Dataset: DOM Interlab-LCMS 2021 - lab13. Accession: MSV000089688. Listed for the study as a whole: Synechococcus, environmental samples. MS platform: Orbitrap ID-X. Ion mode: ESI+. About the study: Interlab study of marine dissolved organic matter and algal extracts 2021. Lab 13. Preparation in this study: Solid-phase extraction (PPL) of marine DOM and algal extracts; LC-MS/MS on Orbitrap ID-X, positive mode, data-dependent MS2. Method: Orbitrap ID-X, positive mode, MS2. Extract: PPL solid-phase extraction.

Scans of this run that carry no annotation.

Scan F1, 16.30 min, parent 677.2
large (above 20% of base peak) at m/z 482.9	501.0	483.9	173.5	502.0	284.6.
small (below 20%) at m/z 266.5	677.2	216.4	464.9	283.5	267.6	659.1	285.6	79.4	100.4.

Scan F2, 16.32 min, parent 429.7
large (above 20% of base peak) at m/z 429.7.
small (below 20%) at m/z 311.6	173.5	429.7	429.7	429.8	90.2	66.1	267.3	224.3	72.0	89.5	179.5	125.6	66.8	85.0.

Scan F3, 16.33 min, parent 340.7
large (above 20% of base peak) at m/z 340.7.
small (below 20%) at m/z 340.7	296.6	60.1	173.5	155.3	173.5	340.8	114.2	340.6	340.6	330.5	150.9	239.3	220.6	169.7	81.9.

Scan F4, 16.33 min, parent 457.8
large (above 20% of base peak) at m/z 457.8.
small (below 20%) at m/z 457.7	457.8	308.6	146.8	173.5	146.9	173.5	397.7	192.5	85.4	82.9	151.3	74.1	145.7	211.0	69.9	100.4	160.0.

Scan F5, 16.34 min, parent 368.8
large (above 20% of base peak) at m/z 368.8	324.6.
small (below 20%) at m/z 173.5	173.5.

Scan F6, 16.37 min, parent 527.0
large (above 20% of base peak) at m/z 327.5	133.2	89.1	177.3	328.5.
small (below 20%) at m/z 527.0	173.5	134.2	239.4	283.5	87.1	130.2	90.2	509.9	221.4	510.9.

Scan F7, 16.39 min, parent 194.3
large (above 20% of base peak) at m/z 194.3	135.2	58.1.
small (below 20%) at m/z 107.2	173.5	176.2	194.3.

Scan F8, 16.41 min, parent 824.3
large (above 20% of base peak) at m/z 173.5.
small (below 20%) at m/z 713.1	690.1	391.0	440.4	200.1	791.6	356.4	321.2	229.6	182.9	282.6	198.1	158.8	129.2	120.6	93.9	139.4	127.8	116.1	110.4	93.1.

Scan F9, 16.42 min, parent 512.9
large (above 20% of base peak) at m/z 327.5	89.1	133.2.
small (below 20%) at m/z 177.3	328.5	173.5	512.9	283.5	130.2	495.9	239.4	87.1	134.2	221.4	496.9	90.2	71.2.

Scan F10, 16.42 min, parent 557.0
large (above 20% of base peak) at m/z 89.1	371.6	133.2	227.2	217.1	177.3	372.6	557.0	159.1.
small (below 20%) at m/z 173.5	81.0	91.1	353.2	327.5	540.0	90.2	130.2	283.5	134.2	221.4	239.4	295.2.

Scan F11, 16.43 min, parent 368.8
large (above 20% of base peak) at m/z 368.8.
small (below 20%) at m/z 324.6	173.5.

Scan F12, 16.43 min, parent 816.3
large (above 20% of base peak) at m/z 590.1	591.1	816.3	173.5.
small (below 20%) at m/z 173.6	351.6	353.6	279.4	816.5	577.8	672.9	433.8	425.2	601.9	352.6	173.6	313.6	480.0	178.9	229.9	260.8	370.6.

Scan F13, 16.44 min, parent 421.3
large (above 20% of base peak) at m/z 91.1	217.1	81.0	227.2	159.1.
small (below 20%) at m/z 173.5	89.1	421.6	239.4	133.2	421.6	90.2	421.7	258.2	97.2	279.5	244.1	73.7	248.8	93.6	166.6	70.6.

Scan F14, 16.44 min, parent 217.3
large (above 20% of base peak) at m/z 217.3	81.0.
small (below 20%) at m/z 173.5	217.3	91.1	173.6	173.5	180.1	57.8	136.9	59.5	88.0	60.3	54.7	57.3	147.0	144.8	115.7	141.4	122.8.

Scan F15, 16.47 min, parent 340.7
large (above 20% of base peak) at m/z 340.7.
small (below 20%) at m/z 340.7	173.5	296.6	340.6	155.3	322.6	60.1	173.5	114.2	278.4	84.0	232.6	62.6	125.4	140.9	202.9	123.9	62.2	106.3	84.0	96.7.

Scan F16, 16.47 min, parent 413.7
large (above 20% of base peak) at m/z 413.7.
small (below 20%) at m/z 413.7	91.1	308.6	173.5	159.1	413.7	146.8	146.9	187.8	232.0	139.5	328.7	98.9	112.4	146.9	157.6.

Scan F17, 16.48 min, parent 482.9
large (above 20% of base peak) at m/z 283.5	89.1	133.2.
small (below 20%) at m/z 177.3	284.5	465.8	482.9	239.4	173.5	134.2	195.3	130.2	90.2.

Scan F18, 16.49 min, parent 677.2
large (above 20% of base peak) at m/z 482.9	501.0	483.9	502.0	284.6.
small (below 20%) at m/z 266.5	216.4	464.9	659.1	677.2	283.5	173.5	95.2.

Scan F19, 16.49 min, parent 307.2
large (above 20% of base peak) at m/z 130.1	91.1	63.0.
small (below 20%) at m/z 173.5	86.1	307.5	198.2	152.4	62.1	132.1	129.9	292.2	83.2	58.6	59.1	170.2	80.6.

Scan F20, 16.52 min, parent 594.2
large (above 20% of base peak) at m/z 310.6	309.6	594.2	327.7	311.6.
small (below 20%) at m/z 173.5	173.5	89.1	328.7.

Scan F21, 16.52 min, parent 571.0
large (above 20% of base peak) at m/z 89.1	133.2	371.6	372.6	177.3.
small (below 20%) at m/z 173.5	173.5	134.2	90.2	373.6	87.1	178.3	221.4	283.5	281.5	290.6	146.9	280.0	192.0.

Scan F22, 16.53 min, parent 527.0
large (above 20% of base peak) at m/z 327.5	89.1	133.2	177.3.
small (below 20%) at m/z 173.5	328.5	527.0	130.2	239.4	134.2	283.5	509.9	90.2	510.9.

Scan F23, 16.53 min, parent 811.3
large (above 20% of base peak) at m/z 313.6	311.6	550.0	551.0	173.5	312.6	314.6.
small (below 20%) at m/z 539.8	537.8	237.5	465.7	95.2	538.8	191.2	540.8	135.3	329.6	173.5	137.3	239.5	583.8	285.0.

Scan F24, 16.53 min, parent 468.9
large (above 20% of base peak) at m/z 283.5	89.1	133.2.
small (below 20%) at m/z 177.3	284.5	451.8	239.4	452.8	195.3	134.2.

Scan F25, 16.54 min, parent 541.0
large (above 20% of base peak) at m/z 327.5	89.1	133.2	328.5.
small (below 20%) at m/z 177.3	173.5	541.0	130.2	197.4	239.4	283.5	201.2	524.9	134.2	523.9	541.1	87.1	227.2	237.3	205.5	135.6	283.6.

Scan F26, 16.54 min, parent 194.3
large (above 20% of base peak) at m/z 194.3	135.2	58.1.
small (below 20%) at m/z 107.2	194.3	176.2	135.2	173.5.

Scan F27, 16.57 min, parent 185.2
large (above 20% of base peak) at m/z 141.1	140.1	144.1	117.1	118.1	145.1	121.1.
small (below 20%) at m/z 173.5	62.0	63.0	185.2	185.2	185.3	122.1	181.2	142.1	182.2	151.1	105.6	181.8	59.6	52.2.

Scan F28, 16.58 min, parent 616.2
large (above 20% of base peak) at m/z 616.2.
small (below 20%) at m/z 89.1	173.5	133.2	416.7	415.7	616.1	177.3	616.2	90.2	227.2	87.1	221.4	417.7	178.3	344.3	117.2	154.9	172.2	86.0	79.4	82.6.

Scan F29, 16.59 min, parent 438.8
large (above 20% of base peak) at m/z 239.4	357.5	89.1	240.4	133.2	398.6.
small (below 20%) at m/z 358.5	399.6	173.5	173.5	177.3	423.8	134.2	283.5	90.2	130.2	241.4	91.1	176.2	220.1	222.1	428.8.

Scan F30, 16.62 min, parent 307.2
large (above 20% of base peak) at m/z 91.1	130.1	63.0.
small (below 20%) at m/z 173.5	307.5	307.5	198.2	307.5	241.5	161.3	127.1	231.7	190.5	69.8	94.8	120.5	86.7	96.1	63.8	135.3	227.5.

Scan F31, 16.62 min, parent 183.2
large (above 20% of base peak) at m/z 119.1	142.1	60.0	101.1.
small (below 20%) at m/z 114.1	129.1	155.1	173.5	57.0	183.4.

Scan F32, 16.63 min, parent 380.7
large (above 20% of base peak) at m/z 195.3	89.1	133.2.
small (below 20%) at m/z 284.6	173.5	91.1	196.3	363.7	177.3	146.9	151.2	71.2	95.4	83.0	380.7	77.3	146.8	146.8	95.3	107.2	378.9	210.7.

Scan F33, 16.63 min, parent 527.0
large (above 20% of base peak) at m/z 327.5	89.1	133.2.
small (below 20%) at m/z 177.3	328.5	527.0	130.2	173.5	509.9	283.5	173.5	134.2	239.4	221.4.

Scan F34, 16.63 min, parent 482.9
large (above 20% of base peak) at m/z 283.5	89.1	133.2.
small (below 20%) at m/z 177.3	284.5	173.5	239.4	482.9	465.8	195.3	130.2	441.7	134.2	90.2.

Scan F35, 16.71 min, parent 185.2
large (above 20% of base peak) at m/z 140.1	141.1	144.1	118.1	117.1	173.5	121.1.
small (below 20%) at m/z 145.1	185.2	62.0	182.2	181.2	63.0	185.2	99.1	122.1	58.0	126.1	162.1	142.1	59.0	142.1.

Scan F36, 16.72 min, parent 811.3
large (above 20% of base peak) at m/z 313.6	311.6	550.0	551.0	314.6	173.5	312.6.
small (below 20%) at m/z 539.8	537.8	237.5	173.6	540.8	465.7	191.2	219.4	239.5	135.3	121.2	313.6	109.2	95.2	97.2.

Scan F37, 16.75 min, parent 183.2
large (above 20% of base peak) at m/z 142.1	119.1	60.0.
small (below 20%) at m/z 183.2	114.1	155.1.

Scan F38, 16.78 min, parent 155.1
large (above 20% of base peak) at m/z 155.3	134.7	114.1	73.1	114.2.
small (below 20%) at m/z 111.6	133.7	114.1	122.1	113.1	155.3	155.1	73.0	113.6	155.2	102.6	134.2	114.6	120.1	135.0	77.8	90.1.

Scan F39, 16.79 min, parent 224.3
large (above 20% of base peak) at m/z 155.1	114.1	183.2	224.4	179.2	93.2	201.2	160.1	142.1	173.5	132.1	165.2	156.1	121.2.
small (below 20%) at m/z 178.1	58.1	79.1	57.0	166.3	73.0	224.2	91.1.

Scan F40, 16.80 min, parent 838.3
large (above 20% of base peak) at m/z 173.5	838.3	313.6	583.8	314.6	577.1	338.6.
small (below 20%) at m/z 581.8	582.8	337.6	584.8	555.1	315.6	481.7	216.3	177.7	408.3	302.3	170.1	224.0	171.1	170.6.

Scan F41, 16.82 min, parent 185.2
large (above 20% of base peak) at m/z 140.1	141.1	118.1	144.1	117.1	121.1	173.5.
small (below 20%) at m/z 185.2	62.0	182.2	162.1	126.1	181.2	99.1	185.2	142.1	58.0	145.1	173.5	76.0	63.0	143.1.

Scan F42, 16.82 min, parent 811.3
large (above 20% of base peak) at m/z 313.6	311.6	550.0	551.0	314.6	173.5	312.6.
small (below 20%) at m/z 539.8	237.5	537.8	540.8	95.2	239.5	219.4	538.8	465.7	173.5	109.2	135.3	191.2	173.6	97.2.

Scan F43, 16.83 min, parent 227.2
large (above 20% of base peak) at m/z 91.1	141.1	142.1	186.2	118.1	101.1	140.1	185.2	142.1.
small (below 20%) at m/z 117.1	173.5	158.1	117.1	162.1	163.1	119.1	119.1	159.1	143.1	145.1	141.1	173.5.

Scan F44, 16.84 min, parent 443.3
large (above 20% of base peak) at m/z 91.1	159.1.
small (below 20%) at m/z 307.2	227.2	239.1	261.1	173.5	173.5	90.7	187.3	93.3	105.6	143.5	160.9	225.3	97.1	256.6	135.8	72.1	103.7	134.0	134.9.

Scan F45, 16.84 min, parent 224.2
large (above 20% of base peak) at m/z 114.1	224.4	142.1	93.2	165.2.
small (below 20%) at m/z 155.1	183.2	160.1	121.2	201.2	156.1	132.1	138.1	178.1	98.1	179.2	57.0	79.1	115.1	157.1	58.1	91.1.

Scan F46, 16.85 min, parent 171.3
large (above 20% of base peak) at m/z 171.3	72.1	89.2.
small (below 20%) at m/z 83.2	55.1	100.2	130.3	67.7	91.5	77.2	124.7	153.2	58.3	137.0	55.0	94.0	134.0	93.0	50.2	50.0	110.1.

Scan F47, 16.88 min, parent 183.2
large (above 20% of base peak) at m/z 142.1	119.1.
small (below 20%) at m/z 60.0	155.1	114.1	183.2	132.1	101.1	183.2.

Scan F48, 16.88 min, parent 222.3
large (above 20% of base peak) at m/z 222.3	58.1	141.1	113.1	178.3	112.1	135.2	91.1	119.2	163.2	97.1.
small (below 20%) at m/z 140.1	173.5	159.1	182.2	181.3	118.1	107.2	118.2	154.1	222.4	56.0.

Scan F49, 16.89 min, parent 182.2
large (above 20% of base peak) at m/z 140.1	117.1	141.1	99.1	118.1.
small (below 20%) at m/z 141.3	58.0	126.1	113.1	118.1	56.0	141.1	118.1	100.1	141.1	141.1.

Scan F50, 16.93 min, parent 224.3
large (above 20% of base peak) at m/z 114.1	155.1	224.4	183.2	93.2	132.1	142.1	160.1	179.2	201.2	165.2.
small (below 20%) at m/z 156.1	121.2	173.5	178.1	79.1	73.0	58.1	57.0	91.1	60.1	224.2.

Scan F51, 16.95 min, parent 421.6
large (above 20% of base peak) at m/z 341.6	173.5.
small (below 20%) at m/z 342.6	421.6	149.2	81.0	110.5	74.8	105.9	130.7.

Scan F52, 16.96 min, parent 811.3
large (above 20% of base peak) at m/z 313.6	311.6	550.0	551.0	314.6	312.6.
small (below 20%) at m/z 539.8	237.5	537.8	173.5	465.7	239.5	95.2	109.2	540.8	123.2	191.2	219.4	538.8	121.2	173.5	135.3.

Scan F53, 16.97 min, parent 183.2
large (above 20% of base peak) at m/z 142.1	119.1	60.0	114.1.
small (below 20%) at m/z 155.1	183.2	132.1	183.2	73.0	101.1	95.2	57.0.

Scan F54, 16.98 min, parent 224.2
large (above 20% of base peak) at m/z 114.1	142.1	224.4	93.2.
small (below 20%) at m/z 160.1	155.1	165.2	183.2	132.1	156.1	98.1	121.2	201.2	138.1	79.1	178.1	57.0	179.2	115.1	58.1	73.0	183.1.

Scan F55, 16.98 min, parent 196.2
large (above 20% of base peak) at m/z 114.1	155.1	132.1	73.0.
small (below 20%) at m/z 91.0	173.5	196.2	196.4.
